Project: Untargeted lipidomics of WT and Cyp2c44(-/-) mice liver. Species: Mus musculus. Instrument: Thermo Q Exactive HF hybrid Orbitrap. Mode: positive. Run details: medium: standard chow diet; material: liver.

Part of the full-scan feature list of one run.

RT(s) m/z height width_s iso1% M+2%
548 1179.0249 3.2e6 4 47 -
548 643.5251 1.4e6 3 - -
548 301.2161 1.3e6 2 - -
548 1204.3144 1.2e6 4 112 -
549 569.4930 8.3e6 5 47 -
549 551.4811 4.0e6 5 34 -
549 756.5912 2.3e6 6 - -
549 639.5254 2.3e6 3 - -
549 551.5026 2.1e6 4 - -
549 300.9938 2.0e6 8 - -
549 832.2431 2.0e6 4 62 59
549 1153.0109 1.9e6 3 79 -
549 630.5553 1.8e6 6 - -
549 617.5135 1.2e6 3 - -
550 1181.0623 5.7e6 4 80 -
550 730.6020 2.6e6 3 - -
551 203.4171 7.1e6 5 13 -
551 203.4233 6.1e6 5 13 -
551 819.6956 5.1e6 5 55 20
551 337.2733 4.8e6 4 24 -
551 203.6679 3.7e6 5 - -
551 203.6740 3.4e6 5 - -
551 819.4986 2.1e6 5 - -
551 367.3206 1.6e6 6 - -
551 839.6998 1.2e6 4 - -
552 800.6170 2.8e6 7 - -
552 1587.2741 1.1e6 4 - -
553 554.5505 9.2e6 4 37 9
553 782.1939 3.0e6 5 - -
553 1561.2569 2.3e6 4 - -
554 810.6838 6.1e6 4 57 16
554 628.6036 5.0e6 4 49 -
554 740.6190 2.4e6 5 - -
554 800.6615 1.9e6 6 - -
554 748.5879 1.8e6 4 - -
554 792.6810 1.3e6 3 - -
554 878.6978 1.2e6 4 - -
554 809.6526 1.1e6 4 - -
554 676.5881 7.0e6 4 46 -
554 830.6617 4.0e6 6 55 -
554 566.5504 4.0e6 4 41 -
554 918.6946 3.7e6 4 63 28
554 1045.7946 2.8e6 4 69 -
554 804.6486 2.2e6 4 52 -
554 1019.7781 2.2e6 4 60 -
555 672.5933 7.6e6 3 45 -
555 576.5711 6.8e6 3 40 -
555 654.5672 5.3e6 4 55 14
555 285.2211 5.1e6 6 21 -
555 856.6789 4.3e6 4 52 -
555 806.5708 4.2e6 20 - -
555 746.6306 4.2e6 4 35 -
555 771.6389 3.5e6 4 50 -
555 624.5564 3.4e6 4 37 -
555 852.6846 3.2e6 4 55 -
555 1588.3455 2.6e6 4 95 61
555 902.7455 2.5e6 17 53 -
555 758.6329 2.1e6 4 - -
555 922.7717 2.1e6 5 54 -
555 1280.3280 1.9e6 3 - -
555 776.7891 1.6e6 4 70 -
555 766.6589 1.3e6 4 55 -
555 859.7271 1.3e6 4 - -
555 1278.3298 1.2e6 3 121 -
555 638.6069 1.1e6 4 - -
556 786.6032 6.1e6 17 - -
556 678.6039 5.2e6 6 51 -
556 810.6012 4.4e6 10 56 -
556 761.5898 4.2e6 9 32 -
556 600.5563 2.8e6 4 31 -
556 648.5932 2.6e6 4 37 -
556 952.7599 2.4e6 8 71 -
556 1071.8117 2.2e6 5 72 -
556 854.6987 1.9e6 4 48 -
556 756.6151 1.3e6 3 62 -
556 986.7757 1.1e6 16 67 -
556 628.5515 1.1e6 3 57 -
556 591.5338 1.1e6 4 - -
557 791.6867 6.5e6 9 - -
557 906.2606 3.8e6 4 - -
557 907.2629 3.7e6 4 84 43
557 807.3762 1.7e6 4 - -
558 200.4172 9.2e6 4 13 -
558 894.6959 8.0e6 4 52 23
558 200.4232 6.4e6 5 13 -
558 200.6679 4.7e6 4 - -
558 200.6739 3.2e6 5 - -
558 788.6167 2.8e6 5 39 -
558 807.3289 1.9e6 6 - -
558 796.0559 1.9e6 4 - -
558 792.5559 1.8e6 8 56 -
558 831.7025 1.4e6 5 67 -
558 1021.7932 1.3e6 5 84 -
558 823.6694 1.2e6 5 - -
559 666.6382 7.3e6 4 48 -
559 716.6191 6.6e6 6 47 -
559 758.6072 3.0e6 3 - -
559 764.5241 1.7e6 9 - -
559 975.7526 1.3e6 3 - -
559 660.6302 1.2e6 3 - -
